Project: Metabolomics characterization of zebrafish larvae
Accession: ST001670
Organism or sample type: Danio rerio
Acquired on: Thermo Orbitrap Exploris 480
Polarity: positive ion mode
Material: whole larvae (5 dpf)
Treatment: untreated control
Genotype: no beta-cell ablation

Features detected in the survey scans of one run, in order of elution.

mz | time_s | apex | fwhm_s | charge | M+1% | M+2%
186.016 | 447 | 5.0e5 | 5 | - | - | -
444.032 | 447 | 4.7e5 | 5 | - | - | -
219.005 | 447 | 4.1e5 | 4 | - | - | -
275.160 | 447 | 3.6e5 | 5 | - | - | -
273.037 | 447 | 3.2e5 | 5 | - | - | -
279.065 | 447 | 2.7e5 | 4 | - | - | -
237.016 | 447 | 2.6e5 | 4 | - | - | -
512.051 | 447 | 2.4e5 | 4 | - | - | -
689.157 | 447 | 2.3e5 | 3 | - | - | -
73.791 | 447 | 1.9e5 | 3 | - | - | -
76.908 | 447 | 1.8e5 | 3 | - | - | -
346.587 | 447 | 1.7e5 | 3 | - | - | -
275.935 | 447 | 1.5e5 | 4 | - | - | -
306.130 | 447 | 1.5e5 | 4 | - | - | -
509.725 | 447 | 1.5e5 | 4 | - | - | -
694.171 | 447 | 1.4e5 | 3 | - | - | -
329.013 | 447 | 1.4e5 | 3 | - | - | -
248.124 | 447 | 1.2e5 | 3 | - | - | -
404.025 | 447 | 1.1e5 | 5 | - | - | -
540.179 | 447 | 9.3e4 | 3 | - | - | -
495.256 | 447 | 8.9e4 | 3 | - | - | -
262.103 | 447 | 8.1e5 | 4 | 1 | 8 | -
203.007 | 447 | 6.8e5 | 5 | 1 | 9 | 19
320.157 | 447 | 6.5e5 | 3 | - | - | -
222.001 | 447 | 6.4e5 | 5 | 1 | 11 | 15
300.984 | 447 | 5.8e5 | 5 | - | - | -
161.038 | 447 | 5.4e5 | 4 | - | - | -
231.098 | 447 | 4.4e5 | 5 | - | - | -
249.047 | 447 | 4.4e5 | 5 | - | - | -
522.019 | 447 | 4.0e5 | 5 | - | - | -
131.069 | 447 | 3.9e5 | 7 | - | - | -
425.177 | 447 | 3.5e5 | 7 | - | - | -
259.957 | 447 | 3.5e5 | 4 | - | - | -
94.045 | 447 | 3.4e5 | 8 | - | - | -
123.055 | 447 | 2.9e5 | 9 | - | - | -
277.968 | 447 | 2.5e5 | 5 | - | - | -
241.118 | 447 | 2.3e5 | 4 | - | - | -
217.118 | 447 | 2.1e5 | 15 | - | - | -
240.012 | 447 | 2.1e5 | 5 | - | - | -
338.076 | 447 | 2.1e5 | 5 | - | - | -
360.207 | 447 | 2.1e5 | 3 | - | - | -
378.151 | 447 | 1.9e5 | 5 | - | - | -
106.086 | 447 | 1.9e5 | 3 | - | - | -
516.096 | 447 | 1.8e5 | 3 | - | - | -
274.125 | 447 | 1.7e5 | 4 | - | - | -
163.071 | 447 | 1.5e5 | 3 | - | - | -
244.093 | 447 | 1.5e5 | 3 | - | - | -
319.154 | 447 | 1.5e5 | 3 | - | - | -
126.022 | 447 | 1.5e5 | 5 | - | - | -
292.114 | 447 | 1.4e5 | 6 | - | - | -
642.969 | 447 | 1.4e5 | 4 | - | - | -
332.562 | 447 | 1.4e5 | 3 | - | - | -
322.124 | 447 | 1.3e5 | 5 | - | - | -
129.066 | 447 | 1.3e5 | 3 | - | - | -
407.165 | 447 | 1.3e5 | 8 | - | - | -
768.032 | 447 | 1.3e5 | 4 | - | - | -
201.123 | 447 | 1.1e5 | 5 | - | - | -
364.099 | 447 | 1.1e5 | 3 | - | - | -
459.051 | 447 | 1.1e5 | 3 | - | - | -
563.923 | 447 | 9.8e4 | 7 | - | - | -
374.096 | 447 | 9.7e4 | 5 | - | - | -
194.102 | 447 | 9.5e4 | 4 | - | - | -
176.128 | 448 | 8.2e5 | 6 | - | - | -
287.064 | 448 | 7.2e5 | 5 | - | - | -
278.064 | 448 | 6.9e5 | 5 | - | - | -
193.082 | 448 | 5.2e5 | 4 | - | - | -
231.036 | 448 | 5.1e5 | 5 | - | - | -
316.150 | 448 | 4.6e5 | 4 | - | - | -
221.037 | 448 | 4.6e5 | 5 | - | - | -
489.115 | 448 | 4.5e5 | 4 | - | - | -
189.123 | 448 | 4.3e5 | 4 | - | - | -
246.108 | 448 | 3.8e5 | 3 | - | - | -
158.129 | 448 | 3.8e5 | 7 | - | - | -
267.057 | 448 | 3.1e5 | 5 | - | - | -
207.005 | 448 | 3.1e5 | 5 | - | - | -
221.077 | 448 | 2.6e5 | 5 | - | - | -
98.984 | 448 | 2.5e5 | 6 | - | - | -
127.039 | 448 | 2.2e5 | 3 | - | - | -
285.119 | 448 | 2.2e5 | 6 | - | - | -
544.991 | 448 | 2.0e5 | 6 | - | - | -
263.028 | 448 | 1.9e5 | 6 | - | - | -
413.124 | 448 | 1.8e5 | 4 | - | - | -
234.108 | 448 | 1.7e5 | 4 | - | - | -
589.010 | 448 | 1.7e5 | 5 | - | - | -
344.085 | 448 | 1.6e5 | 6 | - | - | -
221.017 | 448 | 1.6e5 | 6 | - | - | -
199.144 | 448 | 1.3e5 | 5 | - | - | -
586.018 | 448 | 1.2e5 | 5 | - | - | -
294.181 | 448 | 1.1e5 | 5 | - | - | -
112.023 | 448 | 9.7e4 | 3 | - | - | -
617.023 | 448 | 9.5e4 | 3 | - | - | -
86.063 | 448 | 9.4e4 | 13 | - | - | -
224.128 | 448 | 9.3e4 | 6 | - | - | -
148.043 | 448 | 9.2e4 | 3 | - | - | -
218.059 | 449 | 7.6e5 | 4 | - | - | -
307.083 | 449 | 6.4e5 | 4 | - | - | -
320.108 | 449 | 5.3e5 | 3 | - | - | -
183.061 | 449 | 5.0e5 | 13 | 1 | 12 | 15
164.093 | 449 | 4.6e5 | 6 | - | - | -
284.084 | 449 | 4.4e5 | 3 | - | - | -
166.051 | 449 | 3.2e5 | 10 | - | - | -
146.064 | 449 | 2.2e5 | 8 | - | - | -
190.119 | 449 | 2.2e5 | 5 | - | - | -
255.145 | 449 | 2.1e5 | 4 | - | - | -
314.171 | 449 | 2.0e5 | 5 | - | - | -
447.112 | 449 | 1.8e5 | 3 | - | - | -
82.537 | 449 | 1.8e5 | 12 | - | - | -
213.025 | 449 | 1.7e5 | 4 | - | - | -
360.081 | 449 | 1.5e5 | 5 | - | - | -
525.028 | 449 | 1.3e5 | 5 | - | - | -
201.033 | 449 | 1.1e5 | 3 | - | - | -
556.138 | 449 | 1.1e5 | 4 | - | - | -
270.120 | 449 | 1.1e5 | 5 | - | - | -
152.049 | 449 | 1.1e5 | 3 | - | - | -
80.037 | 449 | 1.0e5 | 22 | - | - | -
160.097 | 449 | 9.9e4 | 11 | - | - | -
142.035 | 449 | 4.8e5 | 11 | - | - | -
447.068 | 449 | 4.6e5 | 4 | - | - | -
124.024 | 449 | 2.8e5 | 14 | - | - | -
313.596 | 449 | 2.3e5 | 3 | - | - | -
332.193 | 449 | 2.0e5 | 4 | - | - | -
319.606 | 449 | 1.5e5 | 3 | - | - | -
602.170 | 449 | 1.1e5 | 4 | - | - | -
99.092 | 449 | 9.0e4 | 6 | - | - | -
637.203 | 450 | 8.3e5 | 5 | - | - | -
625.181 | 450 | 7.3e5 | 4 | - | - | -
271.104 | 450 | 7.2e5 | 5 | 1 | 11 | -
641.206 | 450 | 6.5e5 | 5 | - | - | -
214.099 | 450 | 4.1e5 | 7 | - | - | -
640.204 | 450 | 3.7e5 | 5 | - | - | -
257.053 | 450 | 2.9e5 | 4 | - | - | -
71.024 | 450 | 2.5e5 | 4 | - | - | -
350.085 | 450 | 1.8e5 | 6 | - | - | -
636.199 | 450 | 1.7e5 | 5 | - | - | -
624.177 | 450 | 1.5e5 | 4 | - | - | -
653.225 | 450 | 1.4e5 | 4 | - | - | -
354.092 | 450 | 1.2e5 | 5 | - | - | -
579.183 | 450 | 1.1e5 | 3 | - | - | -
484.117 | 450 | 1.1e5 | 5 | - | - | -
604.923 | 450 | 9.3e4 | 4 | - | - | -
495.999 | 451 | 4.8e5 | 4 | - | - | -
513.027 | 451 | 3.2e5 | 6 | - | - | -
547.972 | 451 | 2.3e5 | 5 | 1 | 26 | -
251.028 | 451 | 1.4e5 | 5 | - | - | -
635.132 | 451 | 1.2e5 | 3 | - | - | -
376.146 | 451 | 1.0e5 | 5 | - | - | -
333.140 | 451 | 9.3e4 | 3 | - | - | -
585.048 | 451 | 9.1e4 | 3 | - | - | -
255.035 | 451 | 9.1e4 | 5 | - | - | -
502.003 | 451 | 7.1e5 | 7 | 1 | 13 | -
887.763 | 451 | 3.9e5 | 3 | - | - | -
506.944 | 451 | 1.7e5 | 6 | - | - | -
574.024 | 451 | 1.7e5 | 5 | - | - | -
770.278 | 451 | 1.5e5 | 3 | - | - | -
669.080 | 451 | 1.4e5 | 4 | - | - | -
578.031 | 451 | 1.4e5 | 4 | - | - | -
319.125 | 451 | 1.4e5 | 5 | - | - | -
482.150 | 451 | 1.3e5 | 3 | - | - | -
334.150 | 451 | 9.4e4 | 4 | - | - | -
523.974 | 451 | 9.2e4 | 5 | - | - | -
888.455 | 452 | 6.9e5 | 4 | - | - | -
93.059 | 452 | 5.7e5 | 5 | - | - | -
249.156 | 452 | 4.1e5 | 6 | - | - | -
214.067 | 452 | 3.0e5 | 5 | - | - | -
335.095 | 452 | 2.7e5 | 5 | - | - | -
349.135 | 452 | 2.3e5 | 5 | - | - | -
744.230 | 452 | 1.5e5 | 4 | - | - | -
199.999 | 452 | 1.3e5 | 10 | - | - | -
112.076 | 452 | 1.2e5 | 9 | - | - | -
264.143 | 452 | 1.0e5 | 4 | - | - | -
136.048 | 452 | 1.0e5 | 3 | - | - | -
289.131 | 452 | 1.0e5 | 2 | - | - | -
715.363 | 452 | 9.5e4 | 5 | 1 | 58 | -
98.684 | 452 | 8.8e4 | 3 | - | - | -
367.150 | 453 | 6.3e5 | 5 | 1 | 21 | -
191.066 | 453 | 5.7e5 | 4 | - | - | -
168.103 | 453 | 5.3e5 | 4 | - | - | -
154.059 | 453 | 5.0e5 | 5 | - | - | -
163.110 | 453 | 2.9e5 | 5 | - | - | -
639.073 | 453 | 2.7e5 | 5 | - | - | -
888.610 | 453 | 2.7e5 | 7 | - | - | -
306.177 | 453 | 1.6e5 | 4 | - | - | -
887.685 | 453 | 1.5e5 | 4 | - | - | -
352.122 | 453 | 1.5e5 | 5 | - | - | -
884.453 | 453 | 1.3e5 | 5 | - | - | -
168.109 | 453 | 1.3e5 | 3 | - | - | -
886.992 | 453 | 1.1e5 | 5 | - | - | -
524.956 | 453 | 9.2e4 | 5 | - | - | -
323.075 | 453 | 6.8e5 | 14 | 1 | 16 | -
181.028 | 453 | 6.4e5 | 14 | - | - | -
140.002 | 453 | 4.8e5 | 13 | - | - | -
496.015 | 453 | 3.6e5 | 5 | - | - | -
170.032 | 453 | 2.1e5 | 5 | - | - | -
358.113 | 453 | 1.4e5 | 4 | - | - | -
505.961 | 453 | 1.3e5 | 4 | - | - | -
167.099 | 453 | 1.2e5 | 4 | - | - | -
344.134 | 453 | 1.1e5 | 3 | - | - | -
170.058 | 453 | 1.1e5 | 4 | - | - | -
86.096 | 453 | 1.1e5 | 14 | - | - | -
230.045 | 453 | 1.0e5 | 3 | - | - | -
